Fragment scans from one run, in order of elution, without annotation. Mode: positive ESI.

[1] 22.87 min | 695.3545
185.065,5%
197.152,4%
240.199,15%
263.158,9%
293.314,7%
342.844,6%
353.245,5%
416.400,16%
454.089,7%
471.331,8%
481.241,4%
527.276,12%
575.720,13%
577.516,8%
597.617,9%
610.441,33%
631.497,11%
637.585,18%
638.337,9%
639.382,18%
647.604,9%
649.596,6%
656.878,100%
659.001,34%
664.422,5%
676.897,13%
677.710,32%
686.984,36%

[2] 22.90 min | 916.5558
393.085,6%
525.178,22%
581.241,100%
637.303,31%

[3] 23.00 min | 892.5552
147.117,3%
239.047,3%
256.263,18%
337.023,17%
393.086,27%
469.117,10%
525.178,51%
581.242,100%
637.304,8%

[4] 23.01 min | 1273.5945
337.022,5%
393.086,10%
469.108,3%
525.179,26%
581.241,100%
637.302,24%

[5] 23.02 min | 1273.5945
469.166,3%
525.270,15%
581.318,39%
637.374,100%

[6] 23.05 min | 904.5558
268.262,2%
337.023,2%
393.085,6%
525.178,23%
581.241,100%
637.303,31%

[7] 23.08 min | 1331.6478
509.594,18%
524.492,20%
609.478,15%
610.252,38%
659.524,25%
695.294,35%
732.499,13%
791.200,18%
825.547,13%
1013.471,61%
1014.413,16%
1075.102,23%
1113.713,7%
1169.853,37%
1222.744,56%
1246.127,66%
1246.869,100%
1273.743,34%
1276.024,13%
1281.632,16%
1285.801,24%
1289.617,94%
1296.782,19%
1309.882,57%
1311.048,60%
1313.043,23%

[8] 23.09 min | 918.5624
147.116,5%
148.120,2%
239.046,4%
295.108,2%
337.023,23%
338.026,12%
339.027,4%
393.085,28%
394.089,24%
395.090,9%
469.115,6%
470.121,7%
471.121,5%
525.178,30%
526.182,54%
527.184,33%
581.241,45%
582.244,100%
583.247,83%
638.308,8%
639.310,7%

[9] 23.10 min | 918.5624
280.256,5%
281.230,5%
582.327,4%
583.309,3%
637.419,33%
638.404,91%
639.368,100%

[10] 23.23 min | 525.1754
239.835,7%
413.714,7%
469.559,100%

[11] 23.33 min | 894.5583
582.230,2%
583.260,2%
637.421,25%
638.376,83%
639.320,100%
640.130,2%
659.289,3%

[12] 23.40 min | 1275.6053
469.122,3%
470.199,2%
525.202,12%
526.206,15%
527.236,7%
581.301,31%
582.306,39%
583.306,22%
637.363,65%
638.349,100%
639.369,68%

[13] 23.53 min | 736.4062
184.045,33%
423.469,18%
480.286,43%
481.430,17%
504.998,16%
547.201,18%
551.461,26%
562.576,15%
577.284,17%
607.459,18%
608.935,16%
637.382,59%
639.423,16%
648.613,19%
651.362,53%
674.177,17%
676.468,65%
677.410,29%
678.292,30%
680.527,43%
692.582,27%
695.092,19%
700.401,52%
701.761,29%
703.537,15%
718.590,100%
719.504,88%
728.264,17%

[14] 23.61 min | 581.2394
147.117,5%
239.046,6%
295.109,3%
337.023,27%
393.085,42%
469.116,23%
525.178,100%
581.241,98%

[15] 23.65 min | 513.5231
109.858,3%
142.822,3%
175.022,3%
184.024,3%
185.127,3%
186.874,4%
208.830,3%
226.172,4%
256.263,59%
257.266,100%
258.269,55%
335.276,3%
423.923,4%

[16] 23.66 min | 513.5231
256.243,53%
257.247,100%
258.249,52%

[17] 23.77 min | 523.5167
104.107,37%
184.073,100%
506.358,21%

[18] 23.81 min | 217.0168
95.099,8%
111.097,9%
119.061,16%
121.105,5%
125.097,5%
128.985,3%
130.969,2%
133.143,8%
135.068,10%
137.026,3%
147.064,18%
149.038,6%
155.124,69%
156.200,5%
157.066,92%
157.858,3%
161.130,12%
170.146,4%
173.098,89%
175.221,34%
176.042,10%
198.143,8%
199.165,100%
200.086,14%

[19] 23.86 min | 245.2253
105.099,5%
107.139,7%
119.144,29%
123.100,15%
125.098,5%
129.061,2%
131.065,5%
133.073,69%
135.114,27%
147.055,70%
149.063,30%
151.155,5%
161.101,86%
163.201,60%
175.135,100%
185.121,4%
186.228,3%
189.144,84%
201.152,9%
202.124,2%
203.177,53%
212.255,3%
217.225,45%

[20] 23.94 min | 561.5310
256.283,14%
271.306,5%
289.307,16%
294.308,5%
306.304,100%
335.364,6%
341.336,6%
352.412,7%
428.028,9%
433.668,15%
443.170,9%
458.294,5%
461.383,10%
473.540,5%
476.210,5%
487.659,5%
499.863,11%
501.312,19%
503.466,20%
504.447,7%
515.538,5%
517.400,11%
525.390,7%
526.584,6%
539.576,5%
543.523,53%
544.535,41%
545.568,6%

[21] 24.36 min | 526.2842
104.107,2%
167.979,23%
184.073,5%
465.234,100%
470.120,5%
483.244,4%
526.286,71%

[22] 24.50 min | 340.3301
94.978,9%
111.084,6%
123.944,6%
172.002,12%
186.104,10%
195.241,6%
200.002,7%
228.226,10%
239.206,7%
242.046,11%
252.135,8%
254.184,10%
256.167,9%
263.270,6%
266.258,12%
267.274,44%
270.198,6%
280.350,15%
282.340,6%
284.324,7%
285.278,12%
291.281,15%
294.332,11%
298.324,53%
305.317,6%
322.321,100%
323.355,30%
340.333,46%

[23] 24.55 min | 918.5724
393.085,6%
469.113,2%
525.178,24%
581.241,100%
637.303,28%

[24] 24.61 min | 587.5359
239.116,6%
269.224,6%
271.197,10%
282.334,38%
289.207,21%
306.211,87%
341.300,7%
344.324,7%
370.262,27%
375.350,5%
445.473,8%
446.350,30%
447.212,24%
487.380,17%
489.373,16%
499.422,20%
500.388,9%
508.599,5%
513.439,8%
515.484,7%
525.681,8%
527.388,21%
529.495,7%
545.529,9%
552.456,11%
553.646,5%
569.442,100%
570.488,33%

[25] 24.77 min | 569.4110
283.238,3%
284.340,3%
285.142,5%
286.276,6%
287.214,3%
288.251,100%
321.068,2%
327.152,3%
344.265,2%
372.324,2%
429.411,4%
445.479,3%
449.402,3%
481.429,3%
484.408,4%
509.335,12%
511.356,3%
512.147,3%
523.179,4%
525.283,3%
526.551,3%
527.294,5%
531.365,2%
533.323,5%
551.290,26%
552.401,13%
553.493,2%
560.517,9%

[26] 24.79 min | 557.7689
294.299,13%
311.228,12%
346.229,10%
383.301,12%
409.210,9%
411.360,22%
416.474,10%
417.326,15%
425.413,19%
427.284,13%
460.411,9%
469.415,11%
470.413,11%
483.363,16%
484.789,9%
485.399,11%
497.331,26%
498.445,17%
499.288,10%
513.340,10%
515.303,29%
521.410,13%
522.574,15%
529.394,9%
539.418,99%
540.364,100%
541.477,14%
549.059,11%

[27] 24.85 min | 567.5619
277.215,8%
279.200,7%
282.278,18%
283.269,70%
284.272,100%
285.278,69%
286.190,32%
361.247,7%
393.310,14%
395.331,7%
423.377,13%
426.359,26%
437.288,8%
461.325,8%
467.430,9%
477.448,8%
479.398,8%
493.442,12%
495.443,42%
507.436,30%
511.309,8%
521.665,11%
523.461,7%
529.434,9%
531.433,7%
539.582,8%
549.455,74%
550.407,9%

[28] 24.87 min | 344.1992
106.077,11%
149.040,8%
165.046,9%
170.141,8%
217.018,36%
218.147,27%
230.891,9%
234.018,8%
245.232,47%
255.279,13%
259.035,17%
261.159,9%
263.210,60%
272.136,10%
278.215,16%
280.241,100%
281.009,10%
283.344,13%
287.257,16%
288.175,32%
301.253,22%
302.239,13%
316.154,15%
325.308,15%
326.307,87%
327.224,80%
341.177,14%
342.213,17%

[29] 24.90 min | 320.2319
135.101,9%
137.139,11%
164.109,9%
176.138,9%
183.165,16%
190.231,10%
193.217,10%
195.188,12%
207.232,15%
220.211,45%
221.188,21%
222.165,14%
223.137,12%
232.192,11%
235.243,13%
242.185,10%
243.189,9%
244.197,9%
250.247,11%
262.318,11%
263.238,29%
264.332,13%
274.249,19%
276.248,9%
285.259,28%
301.298,41%
302.264,100%
303.302,75%

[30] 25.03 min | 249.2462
82.099,12%
95.065,16%
96.089,16%
110.026,15%
121.104,20%
122.004,42%
123.025,28%
124.085,20%
135.134,53%
136.021,92%
137.077,45%
149.054,45%
150.070,100%
151.081,52%
152.073,16%
153.131,14%
163.190,25%
164.094,75%
165.064,48%
166.120,23%
167.163,18%
177.088,13%
178.153,55%
179.121,38%
192.132,46%
193.235,44%
206.022,17%
207.158,19%

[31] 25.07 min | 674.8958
183.976,37%
295.239,13%
355.385,13%
369.445,12%
393.319,48%
394.269,17%
411.339,19%
456.222,12%
461.503,14%
531.803,12%
533.229,32%
534.578,33%
560.286,12%
563.487,14%
587.651,15%
590.183,12%
600.569,21%
601.506,18%
614.416,25%
615.569,39%
619.369,65%
630.716,17%
631.602,32%
639.505,20%
656.594,100%
657.497,85%
658.572,22%
666.501,13%

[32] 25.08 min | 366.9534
95.085,73%
109.101,71%
111.117,37%
123.116,44%
131.159,26%
159.115,34%
174.943,28%
235.068,29%
265.142,100%
279.156,69%
349.309,76%

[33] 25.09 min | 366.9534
123.116,5%
137.056,6%
165.099,4%
181.212,4%
193.167,4%
207.192,5%
209.162,4%
223.184,5%
265.139,11%
277.295,4%
279.206,6%
289.314,4%
291.130,3%
293.361,8%
295.342,4%
305.369,5%
306.330,4%
307.306,14%
309.263,10%
311.353,18%
322.326,6%
325.301,4%
331.323,10%
339.355,4%
348.328,34%
349.313,100%
350.349,11%
357.818,5%

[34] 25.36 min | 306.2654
97.010,1%
230.988,1%
306.266,100%

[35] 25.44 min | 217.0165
83.089,7%
114.135,4%
115.113,4%
119.118,5%
129.023,5%
131.063,4%
133.000,3%
139.140,4%
143.021,3%
147.171,13%
155.084,57%
157.050,100%
157.907,4%
159.062,5%
161.092,7%
173.038,72%
175.188,15%
175.997,3%
194.187,3%
198.991,89%
200.106,5%
202.057,2%

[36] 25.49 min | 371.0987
106.086,3%
116.967,7%
149.044,7%
195.036,39%
266.998,87%
268.949,2%
268.977,5%
281.050,13%
285.009,100%
299.061,6%
310.309,41%
310.996,3%
335.201,5%
339.037,4%
354.336,8%
355.069,91%

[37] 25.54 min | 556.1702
284.274,4%
311.372,4%
313.152,3%
328.160,3%
371.221,7%
373.150,3%
381.217,3%
384.406,3%
414.202,4%
414.808,6%
415.490,8%
467.367,3%
469.214,3%
471.246,4%
493.344,3%
495.458,9%
496.403,10%
510.528,4%
511.579,3%
512.668,6%
513.401,18%
519.447,4%
520.857,6%
522.614,3%
537.506,11%
538.445,100%
539.465,34%
547.603,5%

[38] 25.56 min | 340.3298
95.016,4%
109.098,4%
136.059,5%
171.979,10%
186.050,9%
200.030,4%
214.089,4%
228.115,8%
237.205,5%
242.096,9%
247.268,6%
248.315,16%
263.027,4%
264.192,4%
266.269,24%
267.300,5%
268.230,5%
269.264,9%
270.274,5%
280.315,7%
284.164,5%
298.288,14%
299.165,4%
304.252,6%
312.372,25%
322.378,100%
323.318,56%
325.081,9%

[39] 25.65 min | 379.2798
123.040,2%
137.028,2%
194.983,2%
233.204,3%
237.126,3%
261.095,2%
267.170,5%
281.172,2%
291.252,9%
298.929,3%
305.295,4%
317.260,5%
319.189,11%
320.220,26%
321.294,4%
323.243,7%
325.286,5%
333.201,5%
335.266,5%
337.163,3%
343.314,8%
344.311,8%
351.345,5%
361.287,75%
362.228,6%
363.077,3%
370.686,3%
379.283,100%

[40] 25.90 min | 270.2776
58.974,3%
69.089,9%
71.039,10%
88.008,66%
100.112,13%
102.029,100%
114.052,4%
115.963,29%
123.096,9%
125.069,4%
128.037,4%
130.164,13%
142.153,3%
144.071,19%
146.148,6%
158.172,12%
163.209,17%
170.158,4%
184.980,6%
192.176,3%
195.246,8%
200.253,29%
214.247,40%
235.267,14%
252.297,36%
253.309,42%
254.294,7%

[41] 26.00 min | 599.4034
180.078,2%
219.174,94%
220.177,100%
221.180,39%
243.157,3%
311.295,2%
529.155,2%
588.792,2%

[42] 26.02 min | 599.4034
203.095,2%
219.110,81%
220.101,100%
221.111,39%
524.582,3%
525.421,4%
526.275,5%
539.331,2%
541.311,3%
581.285,9%
582.295,31%

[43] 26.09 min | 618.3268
104.107,22%
115.070,14%
127.153,11%
128.953,38%
133.093,12%
139.997,14%
211.991,10%
232.841,14%
259.190,12%
336.185,100%
336.248,26%
337.184,15%
382.739,10%
382.762,11%
398.832,13%
451.675,12%
474.301,35%
481.055,14%
520.362,13%

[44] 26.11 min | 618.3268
327.200,8%
335.189,6%
336.305,36%
337.199,12%
343.247,6%
378.204,7%
382.227,5%
400.237,20%
436.970,5%
469.389,7%
531.393,5%
533.345,100%
534.287,27%
535.779,5%
542.311,12%
556.624,6%
558.308,18%
559.571,7%
560.372,12%
561.187,6%
562.458,11%
573.706,10%
574.611,16%
575.753,9%
583.344,9%
599.544,21%
600.587,63%
601.467,24%

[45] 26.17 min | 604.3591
165.951,33%
167.036,16%
168.163,6%
184.049,8%
219.247,6%
221.189,6%
242.171,4%
261.945,4%
321.314,10%
322.295,14%
326.361,5%
384.229,46%
385.254,100%
386.225,57%
387.222,5%
441.448,6%
519.285,13%
530.582,6%
544.308,6%
544.916,4%
545.950,8%
546.636,13%
547.741,4%
569.214,7%
585.522,4%
586.502,43%
587.612,23%
593.613,5%

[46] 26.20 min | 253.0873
80.955,4%
125.096,3%
127.041,4%
129.007,2%
137.079,7%
138.061,5%
140.060,2%
149.117,3%
155.064,3%
163.123,3%
165.180,8%
166.133,3%
169.061,6%
177.055,4%
178.170,4%
179.146,8%
192.102,2%
193.075,36%
194.107,3%
195.011,67%
196.158,17%
197.040,6%
207.149,7%
209.121,3%
210.986,67%
218.264,8%
235.158,100%
236.186,35%

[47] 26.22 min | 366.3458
123.080,7%
164.065,4%
225.188,3%
240.227,7%
254.245,6%
265.224,6%
266.135,4%
268.169,10%
279.237,4%
281.048,4%
282.345,9%
296.314,4%
301.216,4%
305.048,7%
306.256,13%
307.281,11%
308.290,6%
309.124,15%
310.238,9%
321.301,5%
322.289,4%
324.374,14%
325.247,3%
330.246,7%
331.285,8%
338.313,6%
348.342,100%
349.290,57%

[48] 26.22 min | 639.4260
96.949,2%
119.916,3%
161.203,2%
183.862,3%
184.073,100%
185.076,15%
215.762,2%
277.869,2%
284.210,2%
341.008,2%
358.191,3%
368.897,2%
368.923,2%
380.791,3%
394.093,3%
446.657,2%
522.941,3%
526.187,4%
527.185,13%
563.313,2%
582.246,10%
583.246,65%
588.000,3%
593.713,2%
615.955,3%

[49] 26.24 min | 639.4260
184.019,25%
185.121,4%
325.138,2%
370.458,3%
519.511,4%
527.352,3%
537.347,3%
551.437,3%
555.272,2%
557.490,3%
565.551,4%
579.610,7%
580.635,3%
582.190,26%
583.330,100%
584.296,3%
621.498,20%
622.458,8%

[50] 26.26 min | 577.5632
265.310,2%
273.292,7%
282.282,22%
296.304,25%
308.283,100%
492.456,2%
517.497,4%
519.275,2%
559.543,11%
560.475,7%
561.370,3%
568.902,3%

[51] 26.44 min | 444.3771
128.953,12%
176.992,57%
198.824,5%
217.919,6%
256.250,6%
276.972,6%
294.680,5%
311.294,100%
438.934,7%

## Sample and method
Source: Homo sapiens
Acquired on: LTQ Orbitrap Velos
Preparation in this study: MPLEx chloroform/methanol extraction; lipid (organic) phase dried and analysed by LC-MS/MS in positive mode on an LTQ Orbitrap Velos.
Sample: treatment: MERS-CoV delta16 mutant infection; method: lipidomics, positive mode; time: 3 hours; material: Calu-3 2B4 cells
Data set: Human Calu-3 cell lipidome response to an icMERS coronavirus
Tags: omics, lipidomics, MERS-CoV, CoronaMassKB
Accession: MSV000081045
